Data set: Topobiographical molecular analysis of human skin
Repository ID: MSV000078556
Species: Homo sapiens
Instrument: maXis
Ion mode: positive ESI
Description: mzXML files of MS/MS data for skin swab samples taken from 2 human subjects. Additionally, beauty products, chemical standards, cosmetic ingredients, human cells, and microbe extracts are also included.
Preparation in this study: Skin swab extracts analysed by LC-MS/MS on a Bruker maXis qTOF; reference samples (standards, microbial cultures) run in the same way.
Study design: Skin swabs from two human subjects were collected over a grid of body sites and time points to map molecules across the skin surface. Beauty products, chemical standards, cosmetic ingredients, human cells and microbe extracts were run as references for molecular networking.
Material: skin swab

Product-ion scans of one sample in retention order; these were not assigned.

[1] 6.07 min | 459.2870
107.049 96
115.052 64
135.080 187
149.097 64
163.075 109
191.106 999
192.110 82
193.116 93
211.118 52
234.099 55
235.132 141
252.007 98
253.139 68
260.994 52
297.995 89
301.118 52
309.090 73
309.203 269
310.050 59
310.109 55
311.054 55
323.160 189
324.167 84
338.037 164
340.036 71
414.078 55
418.307 57
429.084 55

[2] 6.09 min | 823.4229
107.039 45
125.097 43
160.991 52
268.991 52
269.106 38
313.047 45
365.134 468
365.183 58
366.133 72
367.142 67
462.259 43
481.132 45
481.254 999
481.819 43
482.258 350
483.259 69
484.261 69
485.192 43
493.252 49
524.185 47
575.251 47
653.425 72
691.307 60
719.290 45
744.846 43
821.418 47
821.477 43

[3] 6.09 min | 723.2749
105.037 49
163.079 45
206.005 45
240.099 45
365.135 59
379.143 42
381.110 999
382.114 266
383.108 181
384.111 99
443.069 47
449.301 45
458.177 47
495.303 52
547.140 61
707.395 45

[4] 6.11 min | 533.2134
105.034 58
163.074 76
179.000 32
301.047 53
362.127 999
363.130 155
364.125 31
381.100 130
399.112 157
503.136 123
504.142 35

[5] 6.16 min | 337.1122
139.036 399
241.077 579
253.144 479
256.810 420
265.167 479
319.223 360
335.214 999
335.298 440

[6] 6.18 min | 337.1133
162.133 666
197.011 787
211.040 757
247.237 575
252.148 666
279.227 636
295.033 696
305.863 605
335.125 424
335.221 999

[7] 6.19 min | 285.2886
111.111 718
117.095 687
124.116 655
139.111 718
150.136 593
173.081 655
173.159 718
174.160 624
179.149 718
187.172 593
204.180 593
215.195 437
229.216 624
247.234 624
260.872 687
265.246 593
283.188 593
285.285 999

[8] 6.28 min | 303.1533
143.100 67
172.863 81
236.017 64
264.048 67
269.209 64
282.055 71
283.066 74
285.189 77
291.166 77
301.055 108
301.141 999
303.153 121

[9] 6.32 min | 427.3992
324.325 999
325.328 199
326.330 46

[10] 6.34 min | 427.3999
324.326 999
325.328 242

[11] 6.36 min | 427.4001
324.326 999
325.328 268
326.333 49

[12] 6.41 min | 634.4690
126.064 314
171.106 314
183.084 357
186.140 271
194.164 285
233.176 314
237.112 300
254.083 285
266.162 314
279.241 300
293.100 314
313.202 357
317.247 285
319.224 500
325.178 285
335.276 328
336.268 314
337.112 371
338.100 300
339.155 999
340.156 457
433.223 343
443.253 300
491.285 442
573.391 314
615.061 328
617.432 885
618.437 500

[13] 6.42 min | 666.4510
107.087 133
124.996 286
125.097 133
184.073 999
323.110 126
337.098 107
339.156 173
353.191 140
353.250 153
365.139 286
382.154 133
413.083 126
638.042 133
642.282 126
663.464 193

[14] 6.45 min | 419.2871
105.034 393
111.080 223
122.073 308
123.044 234
123.117 213
127.111 287
129.055 234
149.044 223
163.076 999
178.094 266
186.935 255
221.123 234
238.104 202
273.159 616
341.229 202
353.171 159

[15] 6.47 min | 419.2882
105.031 707
163.074 999
164.078 487
201.061 487
238.114 487
332.272 511
339.160 414
363.184 511
370.155 536
394.961 511
400.297 658
417.195 414

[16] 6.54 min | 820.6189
175.090 565
177.116 500
183.214 478
184.081 500
185.072 434
209.133 565
221.945 456
257.157 543
265.154 434
273.200 434
351.284 413
385.203 521
479.028 500
527.299 543
561.972 413
613.169 543
631.435 413
635.378 782
695.454 413
705.171 456
710.858 456
752.075 282
803.582 999
804.583 717
817.450 391
818.428 282

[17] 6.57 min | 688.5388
142.979 442
145.102 384
175.095 384
177.109 346
183.208 423
199.123 500
213.224 423
221.142 346
230.159 384
257.247 288
265.157 442
301.271 365
309.194 384
337.208 384
347.201 365
476.356 365
610.465 365
630.212 442
657.441 365
669.614 423
671.492 999
672.505 769

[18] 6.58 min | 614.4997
115.114 456
135.079 345
173.151 999
174.152 271
176.136 247
181.147 333
231.195 653
232.201 370
233.176 370
250.203 271
289.237 580
289.827 259
309.193 456
310.225 259
311.300 407
337.107 370
340.124 271
405.308 259
407.330 296
425.150 271
425.281 296
447.302 259
465.368 308
480.208 296
489.286 259
544.293 259
597.457 838
598.453 715

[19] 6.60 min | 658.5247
133.085 483
141.090 316
142.936 333
163.038 350
172.117 366
173.146 316
183.205 416
187.109 333
207.051 616
208.150 333
222.196 400
243.181 466
254.147 400
255.181 316
309.119 333
371.207 350
395.771 350
409.280 333
459.277 716
476.086 383
488.381 383
498.365 350
561.400 999
563.382 400
617.025 350
630.326 383
641.475 649
642.472 516

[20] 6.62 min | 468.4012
133.086 276
134.087 45
164.993 41
167.176 51
173.093 43
177.114 169
178.112 41
199.123 49
206.996 45
213.219 80
221.138 84
227.230 58
243.153 47
257.244 163
265.165 89
271.264 47
283.173 249
284.174 56
301.272 72
329.986 41
340.205 49
362.220 66
362.724 49
363.319 47
407.340 56
451.363 999
452.366 356
453.370 107

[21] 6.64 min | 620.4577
199.126 963
204.899 785
217.125 678
231.040 714
243.941 821
273.092 714
274.932 714
287.082 749
297.243 999
298.237 821
311.125 678
342.217 714
342.280 749
359.235 785
361.031 714
361.201 714
379.256 749
443.353 571
520.318 678
526.737 714
576.339 892
617.494 500
618.403 678

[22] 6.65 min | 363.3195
107.069 122
117.095 67
127.151 70
133.085 621
134.090 58
151.095 235
163.073 94
164.078 149
169.196 76
170.198 67
177.111 344
178.114 70
182.034 58
195.123 999
196.128 137
197.128 113
197.980 73
213.221 61
257.245 61
335.170 58
336.890 58
361.224 61

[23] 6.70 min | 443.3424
141.116 620
142.103 999
144.076 827
159.116 689
185.059 723
232.842 861
239.152 758
242.060 792
297.243 792
304.013 861
359.194 758
383.200 654
404.152 482
417.917 654
441.293 758
441.337 654

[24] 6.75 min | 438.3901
102.067 67
106.075 67
133.084 289
139.987 70
142.114 79
151.095 73
175.092 73
177.109 165
183.213 111
195.137 82
199.125 63
221.136 101
239.147 999
240.152 114
241.154 70
245.153 63
269.092 63
271.255 108
294.132 79
294.712 67
315.285 63
340.282 70
351.260 73
355.280 63
373.179 67
406.258 63
421.351 799
422.356 209

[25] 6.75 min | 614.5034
109.065 178
115.011 155
135.100 163
173.151 148
177.108 148
183.207 170
223.152 178
265.158 148
283.179 170
316.288 141
327.202 229
337.104 163
415.259 155
416.244 141
421.342 148
477.306 163
509.408 155
521.331 200
535.134 148
586.213 244
587.215 141
587.268 163
597.460 999
598.462 400
611.341 252
612.364 148
612.475 215
612.879 178

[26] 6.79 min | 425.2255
139.111 460
154.852 420
165.095 579
177.108 460
183.074 439
207.062 380
232.123 399
257.253 460
261.106 439
271.152 380
278.102 399
281.136 360
282.145 460
294.128 439
296.130 559
313.219 420
315.224 380
318.700 519
339.183 380
365.130 380
365.193 999
367.188 399
383.183 340
385.171 340
387.176 320
390.328 360
402.723 420

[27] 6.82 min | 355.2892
116.112 333
125.099 287
131.089 287
153.995 303
219.022 303
296.273 303
301.177 303
313.293 212
317.175 242
332.308 212
353.175 999

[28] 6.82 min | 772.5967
99.049 555
115.075 610
125.137 555
142.938 638
151.112 666
157.124 999
157.843 555
183.087 555
184.081 777
215.162 860
251.182 527
254.175 527
255.232 527
283.255 666
289.097 527
327.268 555
389.288 527
423.238 694
433.287 638
446.894 527
466.240 888
468.238 638
480.116 527
485.818 582
507.250 582
735.456 721
755.542 749
764.441 721

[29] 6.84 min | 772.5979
121.100 366
133.102 383
138.090 400
153.019 350
157.120 849
158.123 500
174.118 416
185.067 350
188.100 483
215.165 799
218.916 383
221.131 400
233.171 549
236.157 350
273.203 999
274.210 350
283.266 533
289.929 366
331.250 683
349.258 366
381.268 450
382.200 466
389.293 416
461.123 466
755.558 549
756.555 450
761.017 466
770.549 383

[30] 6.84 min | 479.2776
133.085 63
162.138 87
168.059 83
191.040 75
193.118 75
239.152 87
265.170 79
283.171 312
283.275 95
284.190 67
379.353 83
380.822 79
399.305 999
400.310 130
413.150 83
413.187 91
431.150 103
433.187 63
461.332 75
465.380 419
466.375 55
473.081 87
477.410 75

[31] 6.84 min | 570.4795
119.015 156
133.087 319
177.110 212
221.130 135
239.152 156
243.236 142
265.167 170
271.264 128
273.125 149
283.260 156
309.193 184
317.172 170
321.229 156
323.270 142
331.182 142
337.106 163
359.310 113
366.275 135
371.225 567
372.229 241
483.101 220
509.411 198
534.435 142
553.429 999
554.433 375
555.437 106
567.275 113

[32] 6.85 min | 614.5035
112.088 247
113.134 267
127.075 198
133.085 534
151.092 228
177.092 188
177.112 208
182.104 218
191.147 237
221.134 138
227.236 198
265.134 188
271.259 267
274.095 287
295.183 208
315.285 168
327.196 198
381.237 188
399.309 158
403.341 188
409.309 228
415.255 465
416.216 188
416.250 158
571.252 208
597.454 999
598.462 811
599.456 237

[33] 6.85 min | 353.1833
111.119 793
114.071 764
133.087 617
142.940 999
149.093 558
155.114 646
246.082 646
259.272 646
285.256 617
313.293 940
321.282 558
331.304 617
332.305 646

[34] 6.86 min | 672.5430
113.107 128
115.071 128
115.111 213
116.084 152
116.122 134
117.090 256
135.102 140
173.152 999
175.132 225
184.065 134
185.154 134
196.099 128
231.193 603
233.171 219
249.198 122
289.235 262
290.249 244
309.221 122
331.185 390
335.171 140
347.277 347
386.203 158
388.257 152
405.317 128
430.286 140
568.016 128
655.500 469
656.503 244

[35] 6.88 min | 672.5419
102.067 132
115.111 202
117.090 134
146.088 62
146.112 90
173.153 999
174.156 160
175.133 176
219.125 62
231.195 571
232.199 151
233.171 106
251.184 95
278.899 62
289.236 252
331.185 87
347.278 185
389.253 70
405.328 92
471.258 62
481.381 62
522.398 62
604.179 67
616.793 70
655.497 577
656.440 64
656.507 185
657.508 76

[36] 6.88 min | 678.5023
133.083 431
190.121 568
231.194 588
239.850 372
300.215 431
315.147 431
337.106 999
353.206 470
364.193 470
364.804 372
365.096 372
365.137 588
366.129 411
367.193 431
371.185 450
389.253 313
408.232 450
468.345 450
506.159 470
559.374 392
563.366 431
579.460 470
606.894 411
617.416 470
617.702 372
619.121 411
674.540 313
675.547 490

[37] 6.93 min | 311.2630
138.130 540
164.055 594
185.024 540
206.945 540
278.972 513
291.197 567
293.280 513
309.129 999
309.202 351
309.242 513

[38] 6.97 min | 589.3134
127.971 479
127.991 400
128.103 559
131.989 400
141.019 479
142.937 579
159.142 440
183.098 440
209.087 400
239.089 540
243.128 460
283.140 420
299.125 999
303.183 699
337.104 460
337.851 460
363.298 500
367.189 400
380.306 440
380.795 400
469.353 699
504.344 420
506.973 460
509.339 400
546.354 759
547.401 500
551.360 559
569.382 879

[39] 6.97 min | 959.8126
96.090 234
111.117 244
121.098 255
122.102 234
138.133 266
147.118 234
154.128 266
184.068 234
201.115 255
205.189 234
223.241 255
265.247 362
321.239 287
323.251 425
339.284 787
601.524 287
603.530 489
604.527 489
621.562 276
659.524 904
660.521 414
661.536 999
845.658 287
884.781 319
885.779 340
886.798 489
921.803 329
939.793 255

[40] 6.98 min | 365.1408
97.968 338
131.086 295
142.936 267
151.868 267
152.065 338
152.997 281
154.074 324
158.991 295
163.073 267
201.147 211
232.075 281
251.045 999
252.039 225
283.131 281
285.140 281
300.153 338
301.274 324
303.141 478
319.155 619
321.154 225
339.168 253
349.107 295

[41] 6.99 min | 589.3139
127.991 379
131.978 345
133.087 396
141.000 431
141.114 345
142.937 723
193.065 413
211.208 345
225.066 345
230.153 379
265.099 345
267.126 345
282.127 586
283.262 655
289.222 586
332.095 345
337.108 345
351.951 413
392.211 396
443.320 345
445.323 396
465.372 362
469.345 551
510.313 396
510.429 345
512.462 379
546.351 500
551.363 999

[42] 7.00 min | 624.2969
105.032 300
106.039 97
108.089 110
109.062 106
117.089 80
146.110 114
163.076 999
165.086 102
173.156 89
175.129 93
177.090 93
177.113 89
205.101 93
211.026 102
212.099 106
221.117 174
252.094 89
279.227 93
311.943 93
337.131 80
366.868 80
369.131 85
371.138 97
395.241 85
473.154 80
538.428 80
607.246 93
608.310 89

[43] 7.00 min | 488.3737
109.067 423
160.071 365
161.101 423
198.232 519
199.084 423
204.910 404
205.098 442
215.036 404
222.917 365
243.178 384
257.910 461
260.152 999
306.274 365
315.179 365
321.229 365
330.307 384
342.291 404
357.218 442
375.228 404
380.147 423
406.306 365
411.056 384
413.389 538
429.349 404
446.873 423
450.073 365
485.928 500
486.353 423

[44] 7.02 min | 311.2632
107.083 593
116.050 593
257.983 656
259.243 656
269.843 593
275.024 656
295.220 531
295.258 593
297.253 781
309.124 999

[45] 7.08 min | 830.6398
99.043 389
99.083 356
114.139 389
117.089 406
133.090 356
155.099 423
157.122 999
158.123 339
173.151 406
175.129 728
184.071 508
214.171 406
215.197 423
216.172 406
233.170 356
235.092 406
269.719 339
273.201 440
307.887 356
331.246 440
355.991 406
539.887 356
543.348 423
592.464 423
764.981 373
765.420 356
813.601 423
814.591 440

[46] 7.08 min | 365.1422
117.091 768
125.986 730
151.099 999
183.117 730
231.216 807
285.166 730
297.864 768
363.252 807

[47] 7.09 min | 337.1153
123.117 999
145.898 540
158.994 513
297.185 675
321.265 567

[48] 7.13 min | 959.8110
136.126 292
163.145 268
197.045 268
263.244 256
265.249 329
313.198 256
321.246 561
323.252 231
385.153 268
427.212 268
477.276 244
570.147 231
601.530 402
603.524 524
604.544 622
605.537 329
659.517 999
661.537 378
662.568 231
740.344 329
766.687 305
845.665 231
885.784 244
922.820 439
940.808 487
957.683 317
958.177 280
958.217 816

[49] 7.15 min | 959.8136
105.066 303
109.110 318
111.117 333
123.117 318
149.129 303
164.154 318
173.153 348
177.140 303
231.198 333
232.205 439
265.254 454
266.245 409
363.284 500
445.311 318
603.549 469
604.538 393
605.539 363
647.003 363
659.522 514
660.531 969
661.534 999
662.540 393
921.804 378
939.835 393
940.828 424
957.691 863
957.827 409
958.186 454

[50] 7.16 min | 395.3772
95.086 310
105.068 710
111.120 310
117.073 340
119.086 320
133.101 829
137.131 340
143.088 430
145.101 829
146.107 340
147.116 500
156.097 300
157.100 450
159.117 999
160.119 300
161.128 340
173.130 500
175.147 430
185.136 400
201.162 479
213.165 330
215.179 540
255.210 540
261.257 330
269.225 340
275.272 380
289.287 739
311.185 330

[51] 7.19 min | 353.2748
107.087 359
128.964 297
132.994 656
140.993 297
145.016 375
155.001 312
163.991 343
194.022 297
196.021 375
199.029 297
203.034 328
209.084 359
214.027 297
217.036 999
218.044 359
219.034 749
220.095 406
227.058 312
231.134 422
235.047 343
250.965 312
251.186 343
293.173 250
309.136 250
331.305 234
332.298 422
351.176 297
351.280 359
